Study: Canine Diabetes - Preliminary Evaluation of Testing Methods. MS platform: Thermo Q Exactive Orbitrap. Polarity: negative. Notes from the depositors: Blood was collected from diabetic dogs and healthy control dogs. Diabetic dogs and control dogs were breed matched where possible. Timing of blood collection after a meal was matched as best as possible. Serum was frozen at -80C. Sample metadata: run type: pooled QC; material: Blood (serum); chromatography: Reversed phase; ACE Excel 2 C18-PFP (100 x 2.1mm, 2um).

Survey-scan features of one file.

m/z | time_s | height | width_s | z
277.1047 | 54 | 2.2e5 | 4 | -
274.1048 | 54 | 1.7e5 | 4 | -
553.2214 | 54 | 1.5e5 | 1 | -
791.1140 | 54 | 1.4e5 | 1 | -
634.0907 | 54 | 1.3e5 | 2 | -
460.1001 | 54 | 1.2e5 | 2 | -
845.3121 | 54 | 1.0e5 | 2 | -
196.9762 | 54 | 9.8e4 | 3 | -
638.0944 | 54 | 3.4e5 | 4 | 1
768.1624 | 54 | 2.9e5 | 2 | 1
217.0830 | 54 | 2.7e5 | 8 | -
736.2238 | 54 | 1.9e5 | 3 | -
568.1560 | 54 | 1.4e5 | 2 | -
314.0344 | 54 | 1.3e5 | 4 | -
714.2435 | 54 | 4.2e5 | 2 | 1
290.0994 | 54 | 4.1e5 | 4 | -
162.0125 | 54 | 1.3e5 | 1 | -
246.0856 | 54 | 1.1e5 | 1 | -
453.1011 | 54 | 1.0e5 | 1 | -
407.0753 | 54 | 1.0e5 | 2 | -
390.0533 | 54 | 1.9e5 | 3 | -
132.9949 | 54 | 1.7e5 | 4 | -
921.2060 | 54 | 1.6e5 | 3 | -
391.0497 | 54 | 1.1e5 | 1 | -
635.0952 | 54 | 1.0e5 | 3 | -
273.0729 | 54 | 3.4e5 | 2 | -
86.0237 | 54 | 1.3e5 | 1 | -
289.0681 | 55 | 5.9e5 | 5 | -
114.0558 | 55 | 4.8e5 | 4 | -
158.1062 | 55 | 2.6e5 | 3 | -
157.0979 | 55 | 2.4e5 | 3 | -
245.0782 | 55 | 2.1e5 | 3 | -
134.9903 | 55 | 1.6e5 | 3 | -
776.1567 | 55 | 1.5e5 | 1 | -
630.1168 | 55 | 1.3e5 | 2 | -
913.2115 | 55 | 1.2e5 | 2 | -
203.1032 | 55 | 1.1e5 | 2 | -
622.1255 | 55 | 1.1e5 | 2 | -
645.0867 | 55 | 7.4e5 | 1 | 1
158.0459 | 55 | 6.7e5 | 3 | -
202.0960 | 55 | 5.2e5 | 5 | -
290.5578 | 55 | 3.2e5 | 1 | -
143.0826 | 55 | 2.9e5 | 6 | -
649.0802 | 55 | 2.5e5 | 2 | -
897.2463 | 55 | 1.7e5 | 2 | -
291.6017 | 55 | 3.9e5 | 2 | -
292.9594 | 55 | 1.5e5 | 3 | -
290.5748 | 55 | 1.5e5 | 3 | -
174.0406 | 55 | 1.2e5 | 4 | -
951.1612 | 55 | 1.0e5 | 1 | -
627.1377 | 55 | 2.5e5 | 3 | 1
222.9351 | 55 | 1.4e5 | 1 | -
157.0367 | 56 | 3.6e5 | 2 | -
138.0560 | 56 | 2.7e5 | 3 | -
112.0515 | 56 | 2.3e5 | 2 | -
583.2562 | 56 | 1.0e5 | 1 | -
97.0040 | 56 | 9.8e4 | 3 | -
566.1419 | 56 | 1.2e5 | 1 | -
89.0239 | 56 | 2.5e5 | 4 | -
506.1069 | 56 | 2.1e5 | 2 | -
196.0745 | 56 | 7.3e5 | 2 | -
474.1711 | 56 | 3.0e5 | 3 | 1
198.0716 | 56 | 2.4e5 | 2 | -
797.1915 | 56 | 1.8e5 | 3 | -
147.0300 | 56 | 1.0e5 | 4 | -
768.2367 | 56 | 1.0e5 | 2 | -
542.1834 | 57 | 3.8e5 | 3 | 1
501.1935 | 57 | 1.8e5 | 2 | -
927.3661 | 57 | 1.2e5 | 3 | 1
564.1658 | 57 | 1.2e5 | 3 | -
613.2937 | 57 | 5.3e5 | 2 | 1
703.2901 | 57 | 2.6e5 | 2 | 1
126.0309 | 57 | 2.3e5 | 3 | -
774.3993 | 57 | 1.1e5 | 1 | 1
905.3850 | 57 | 6.1e5 | 2 | 1
171.0775 | 57 | 1.2e5 | 4 | -
280.1415 | 57 | 9.9e4 | 2 | -
766.2607 | 57 | 4.3e5 | 3 | -
798.1971 | 57 | 2.2e5 | 3 | -
806.1944 | 57 | 1.2e5 | 3 | -
514.1018 | 57 | 1.1e5 | 2 | -
72.9925 | 57 | 3.6e5 | 2 | -
291.6020 | 57 | 1.4e5 | 2 | -
782.2272 | 57 | 1.4e5 | 3 | -
767.2641 | 58 | 1.4e5 | 3 | -
151.0070 | 58 | 7.6e5 | 4 | -
173.0931 | 58 | 5.4e5 | 3 | 1
155.0461 | 58 | 2.6e5 | 3 | -
120.0384 | 58 | 1.8e5 | 4 | -
193.0355 | 58 | 1.4e5 | 5 | -
897.2463 | 58 | 1.0e5 | 3 | -
409.0747 | 58 | 9.9e4 | 4 | -
102.0194 | 59 | 3.2e5 | 3 | -
87.0083 | 59 | 7.6e5 | 7 | -
117.0193 | 59 | 2.5e5 | 5 | -
196.0282 | 59 | 2.0e5 | 3 | -
190.0180 | 59 | 1.9e5 | 5 | -
643.1028 | 59 | 1.0e5 | 3 | -
155.0019 | 59 | 1.3e5 | 2 | -
201.1355 | 60 | 1.3e5 | 3 | -
644.0870 | 60 | 1.2e5 | 4 | -
351.9971 | 61 | 8.1e5 | 4 | -
118.0509 | 61 | 1.2e5 | 3 | -
353.9952 | 61 | 4.1e5 | 4 | -
158.0206 | 61 | 3.8e5 | 2 | -
115.0149 | 61 | 3.3e5 | 2 | -
290.9533 | 61 | 1.3e5 | 4 | -
201.0265 | 61 | 4.6e5 | 2 | -
112.0403 | 61 | 2.9e5 | 5 | -
748.2513 | 61 | 9.9e4 | 3 | -
188.0927 | 61 | 4.6e5 | 2 | 1
256.9909 | 61 | 3.0e5 | 3 | 1
190.9283 | 61 | 1.4e5 | 7 | -
174.0406 | 61 | 1.4e5 | 4 | -
88.9661 | 61 | 1.7e5 | 7 | -
96.9693 | 62 | 3.2e5 | 5 | -
102.9566 | 62 | 1.7e5 | 11 | -
178.0639 | 62 | 1.3e5 | 3 | -
726.2694 | 62 | 1.3e5 | 2 | -
232.0829 | 62 | 1.1e5 | 2 | -
157.8717 | 62 | 2.9e5 | 5 | -
218.0306 | 62 | 1.1e5 | 4 | -
156.9753 | 62 | 4.2e5 | 11 | -
155.8742 | 62 | 4.0e5 | 5 | -
199.0109 | 62 | 1.5e5 | 2 | -
239.0775 | 62 | 1.4e5 | 2 | -
188.9125 | 62 | 1.0e5 | 11 | -
312.9417 | 63 | 1.1e5 | 11 | -
144.0302 | 63 | 7.0e5 | 4 | 1
126.0197 | 63 | 2.6e5 | 4 | 1
115.0036 | 63 | 6.1e5 | 4 | -
264.9655 | 63 | 3.6e5 | 4 | -
244.9918 | 63 | 1.3e5 | 3 | -
71.0131 | 63 | 1.0e5 | 10 | -
425.0421 | 63 | 2.0e5 | 12 | -
228.9600 | 64 | 1.7e5 | 11 | -
163.0611 | 64 | 2.0e5 | 3 | -
298.9164 | 64 | 9.9e4 | 9 | -
262.9359 | 64 | 2.2e5 | 11 | -
275.9820 | 64 | 1.0e5 | 5 | -
89.0108 | 64 | 1.5e5 | 3 | -
146.9466 | 65 | 1.1e5 | 11 | -
173.0566 | 65 | 4.2e5 | 3 | 1
172.9402 | 65 | 1.4e5 | 11 | -
232.9032 | 65 | 1.3e5 | 12 | -
441.0076 | 65 | 1.2e5 | 12 | -
176.0387 | 65 | 1.0e5 | 3 | -
306.9255 | 65 | 5.0e5 | 11 | -
84.9902 | 65 | 1.0e5 | 10 | -
149.0455 | 65 | 1.0e5 | 3 | -
160.0251 | 66 | 5.1e5 | 4 | 1
124.9914 | 66 | 4.8e5 | 3 | -
221.9402 | 66 | 3.3e5 | 5 | -
417.0822 | 66 | 2.1e5 | 4 | 1
157.0255 | 66 | 1.8e5 | 2 | -
146.9611 | 66 | 1.6e5 | 10 | -
202.9417 | 66 | 1.3e5 | 11 | -
222.0077 | 66 | 2.4e5 | 4 | -
89.0096 | 66 | 1.9e5 | 12 | -
173.0090 | 66 | 1.6e5 | 3 | -
164.9273 | 66 | 1.6e5 | 10 | -
173.0261 | 66 | 9.9e4 | 3 | -
262.0022 | 66 | 1.8e5 | 3 | -
246.0298 | 66 | 1.7e5 | 3 | -
291.2122 | 66 | 1.7e5 | 6 | -
148.9545 | 66 | 4.0e5 | 5 | -
160.0614 | 66 | 2.6e5 | 3 | -
134.9939 | 67 | 2.5e5 | 11 | -
222.9349 | 67 | 1.9e5 | 5 | -
210.9722 | 67 | 1.2e5 | 3 | -
89.0751 | 67 | 1.1e5 | 2 | -
190.0355 | 67 | 1.0e5 | 4 | -
291.6020 | 67 | 1.0e5 | 3 | -
218.9459 | 67 | 2.5e5 | 11 | -
180.9735 | 67 | 1.5e5 | 10 | -
186.9649 | 67 | 1.4e5 | 12 | -
152.9861 | 67 | 1.1e5 | 3 | -
88.8991 | 67 | 1.1e5 | 2 | -
330.0342 | 67 | 1.0e5 | 8 | -
168.9812 | 67 | 4.4e5 | 3 | -
370.0067 | 67 | 1.4e5 | 5 | -
204.9800 | 67 | 1.3e5 | 4 | -
266.9457 | 67 | 1.2e5 | 5 | -
132.9950 | 68 | 1.9e5 | 3 | -
250.9866 | 68 | 1.7e5 | 2 | -
193.0171 | 68 | 1.5e5 | 2 | -
407.0754 | 68 | 1.2e5 | 4 | -
187.0224 | 68 | 1.1e5 | 2 | -
117.9863 | 68 | 2.4e5 | 13 | 1
273.0726 | 68 | 1.0e5 | 5 | -
411.0320 | 68 | 1.4e5 | 13 | -
159.0047 | 69 | 2.4e5 | 2 | -
115.0400 | 69 | 2.2e5 | 8 | -
225.0441 | 69 | 1.8e5 | 2 | -
115.0149 | 69 | 1.5e5 | 3 | -
419.0253 | 69 | 4.1e5 | 14 | -
96.9693 | 69 | 3.0e5 | 5 | -
404.0643 | 69 | 1.9e5 | 13 | -
155.0098 | 70 | 2.9e5 | 3 | -
220.9758 | 70 | 4.8e5 | 4 | -
